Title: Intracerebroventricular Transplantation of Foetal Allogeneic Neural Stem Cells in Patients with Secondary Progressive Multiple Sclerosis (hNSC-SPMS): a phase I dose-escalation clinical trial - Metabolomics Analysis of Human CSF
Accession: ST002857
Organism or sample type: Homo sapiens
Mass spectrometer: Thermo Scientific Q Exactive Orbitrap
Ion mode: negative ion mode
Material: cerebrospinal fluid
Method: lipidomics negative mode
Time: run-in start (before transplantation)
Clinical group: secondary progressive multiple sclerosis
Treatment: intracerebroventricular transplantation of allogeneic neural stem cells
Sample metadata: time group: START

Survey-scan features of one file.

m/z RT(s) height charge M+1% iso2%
171.066 218 7.9e3 - - -
605.447 219 1.6e4 - - -
285.271 219 1.1e4 - - -
235.145 219 9.2e3 - - -
179.056 219 8.8e3 - - -
196.109 219 8.5e3 - - -
340.204 219 7.0e3 - - -
183.102 220 9.5e3 - - -
265.156 220 8.6e3 - - -
339.327 220 8.1e3 - - -
221.049 220 8.1e3 - - -
655.553 220 2.2e4 1 52 -
281.125 220 9.3e3 - - -
223.376 220 1.8e4 - - -
779.518 220 1.2e4 - - -
703.543 221 1.4e4 - - -
222.683 221 1.2e4 - - -
619.484 221 8.8e3 - - -
361.990 221 1.0e4 - - -
202.144 221 8.3e3 - - -
205.997 221 7.9e3 - - -
214.189 221 7.8e3 - - -
302.198 221 7.2e3 - - -
782.547 222 1.5e4 1 63 -
275.045 222 9.2e3 - - -
755.528 222 1.5e4 1 50 70
242.140 222 8.8e3 - - -
201.113 223 7.5e3 - - -
701.542 223 5.6e4 1 60 -
683.584 223 2.7e4 1 52 -
747.546 223 1.0e4 - - -
270.252 223 1.0e4 - - -
156.066 223 1.4e4 - - -
257.151 223 1.4e4 - - -
673.564 223 1.4e4 - - -
146.081 223 1.1e4 - - -
218.043 223 1.0e4 - - -
125.071 223 9.7e3 - - -
418.196 223 9.2e3 - - -
240.161 223 8.8e3 - - -
306.201 223 8.3e3 - - -
199.097 223 8.2e3 - - -
680.551 224 3.2e4 - - -
156.980 224 9.1e3 - - -
200.173 224 8.3e3 - - -
687.579 224 7.8e4 - - -
194.118 224 9.1e3 - - -
704.599 225 3.0e4 - - -
195.969 225 9.3e3 - - -
688.581 225 5.7e4 - - -
763.564 225 1.8e4 - - -
674.568 225 1.0e4 - - -
594.376 225 9.0e3 - - -
225.186 225 7.8e3 - - -
574.109 225 7.3e3 - - -
205.098 226 8.4e3 - - -
245.895 226 7.5e3 - - -
704.569 226 5.7e4 - - -
142.050 226 8.6e3 - - -
327.193 226 8.4e3 - - -
681.551 226 7.1e3 - - -
135.055 226 6.4e3 - - -
689.580 226 2.2e4 - - -
846.640 226 9.8e3 - - -
548.425 226 9.5e3 - - -
182.093 226 9.0e3 - - -
187.133 226 8.3e3 - - -
761.561 227 7.8e4 1 53 -
729.626 227 9.8e3 - - -
705.572 227 2.9e4 1 48 -
202.108 227 1.4e4 - - -
737.517 227 1.2e4 - - -
282.252 227 1.1e4 - - -
226.108 228 9.1e3 - - -
764.536 228 1.0e4 - - -
243.135 228 9.8e3 - - -
202.098 228 8.7e3 - - -
300.044 228 8.4e3 - - -
131.070 229 1.0e4 - - -
175.087 229 9.5e3 - - -
182.118 229 8.2e3 - - -
170.910 229 6.9e3 - - -
643.576 229 2.6e4 - - -
316.076 229 9.5e3 - - -
845.638 230 1.3e4 - - -
691.566 230 1.1e4 - - -
1097.957 230 9.3e3 - - -
279.040 230 9.2e3 - - -
145.086 230 9.1e3 - - -
204.124 230 8.2e3 - - -
194.118 230 7.4e3 - - -
718.614 230 6.6e3 - - -
715.611 230 1.1e5 1 57 -
535.406 230 1.4e4 - - -
403.000 230 1.2e4 - - -
229.144 230 1.1e4 - - -
551.033 230 9.7e3 - - -
567.007 230 9.4e3 - - -
221.049 230 8.8e3 - - -
503.203 230 8.4e3 - - -
